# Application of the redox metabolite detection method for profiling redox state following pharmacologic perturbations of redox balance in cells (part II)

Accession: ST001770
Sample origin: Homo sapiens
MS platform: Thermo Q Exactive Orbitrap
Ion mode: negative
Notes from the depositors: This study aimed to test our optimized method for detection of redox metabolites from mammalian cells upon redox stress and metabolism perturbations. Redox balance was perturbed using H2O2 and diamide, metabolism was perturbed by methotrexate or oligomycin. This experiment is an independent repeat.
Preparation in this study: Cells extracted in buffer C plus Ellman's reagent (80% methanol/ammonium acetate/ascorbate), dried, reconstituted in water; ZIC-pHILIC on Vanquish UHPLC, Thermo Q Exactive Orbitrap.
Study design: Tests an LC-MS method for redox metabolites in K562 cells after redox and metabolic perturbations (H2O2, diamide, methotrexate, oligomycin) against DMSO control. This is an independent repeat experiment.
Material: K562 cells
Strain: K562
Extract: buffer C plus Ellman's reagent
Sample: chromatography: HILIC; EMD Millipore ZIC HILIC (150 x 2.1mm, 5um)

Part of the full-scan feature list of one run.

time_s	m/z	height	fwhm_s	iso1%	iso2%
369	369.008	3.2e5	15	11	-
369	355.053	1.3e5	25	31	-
369	103.999	1.1e5	26	-	-
369	250.145	9.7e4	32	-	-
369	567.973	9.4e4	23	-	-
369	354.108	9.0e4	13	32	-
369	424.580	8.9e4	13	-	-
369	517.212	8.6e4	23	31	-
369	270.986	7.6e4	19	-	-
369	419.069	7.5e4	19	-	-
369	320.082	7.1e4	13	-	-
371	102.020	8.2e5	24	-	-
371	163.025	2.8e5	30	-	-
371	373.023	2.3e5	21	-	-
371	115.004	1.9e5	24	-	-
371	131.024	1.5e5	28	-	-
371	366.040	1.1e5	14	-	-
371	166.044	7.2e4	9	-	-
371	130.999	6.5e4	17	-	-
371	266.029	6.2e4	17	-	-
373	250.034	1.8e5	21	3	-
373	105.019	7.9e4	30	-	-
373	103.004	7.5e4	17	-	-
373	395.000	6.1e4	5	-	-
374	324.034	3.4e5	22	-	-
375	342.097	4.8e5	12	11	-
375	280.044	3.1e5	21	9	-
375	193.024	2.3e5	104	-	-
375	234.034	2.3e5	26	-	-
375	264.013	1.0e5	17	-	-
375	268.044	1.0e5	19	-	-
375	343.029	9.3e4	20	37	-
375	281.028	8.4e4	19	-	-
375	245.039	8.0e4	4	-	-
375	630.959	7.4e4	24	-	-
375	254.029	7.2e4	9	-	-
375	122.025	7.1e4	24	-	-
375	255.013	6.0e4	22	-	-
376	272.026	9.1e4	15	-	-
377	525.119	1.6e5	16	24	-
377	183.987	1.5e5	11	-	-
377	270.102	1.5e5	16	-	-
377	405.030	1.5e5	20	-	-
377	207.051	6.3e4	17	-	-
379	685.206	4.1e5	17	36	-
380	213.013	4.9e5	13	-	-
380	333.092	3.9e5	13	22	-
380	342.599	1.6e5	10	-	-
380	475.059	1.1e5	14	29	-
380	146.966	1.1e5	9	-	-
380	352.214	9.3e4	32	-	-
380	411.128	8.2e4	11	-	-
380	221.105	7.0e4	26	-	-
380	273.077	6.7e4	6	-	-
382	121.051	4.6e5	11	-	-
382	181.072	2.6e5	13	-	-
382	342.045	2.0e5	18	-	-
382	364.038	1.4e5	7	-	-
382	301.042	8.4e4	6	-	-
382	253.094	8.3e4	6	-	-
382	673.074	7.2e4	9	-	-
382	493.070	6.9e4	7	-	-
382	322.115	6.5e4	8	-	-
382	241.083	6.5e4	3	-	-
383	430.085	2.7e5	6	26	-
384	128.027	4.8e5	9	-	-
384	408.106	4.2e5	10	37	-
384	579.001	3.2e5	12	16	-
384	295.034	2.7e5	8	17	-
384	177.041	2.3e5	39	-	-
384	368.983	2.2e5	9	-	-
384	537.998	2.1e5	9	23	-
384	422.005	1.9e5	6	-	-
384	424.069	1.5e5	5	-	-
384	283.086	1.5e5	3	-	-
384	408.091	1.4e5	5	-	-
384	426.968	1.3e5	6	-	-
384	239.078	1.1e5	23	-	-
384	399.042	9.5e4	4	-	-
384	325.041	9.3e4	10	-	-
384	275.041	8.5e4	11	-	-
384	265.148	8.3e4	9	-	-
384	379.016	7.9e4	10	-	-
384	402.947	7.8e4	4	-	-
384	277.008	7.6e4	11	-	-
385	390.037	3.8e5	11	-	-
385	328.049	1.2e5	5	-	-
385	584.978	1.2e5	8	-	-
386	189.004	9.3e5	13	-	-
386	117.019	8.8e5	13	-	-
386	774.959	7.1e5	9	-	-
386	291.008	7.0e5	5	-	-
386	229.959	6.8e5	6	-	-
386	452.097	6.8e5	9	21	14
386	557.020	6.2e5	6	18	-
386	142.015	6.1e5	6	-	-
386	555.004	5.2e5	5	24	-
386	782.951	5.0e5	9	40	-
386	339.124	4.6e5	8	-	-
386	229.977	4.4e5	9	-	-
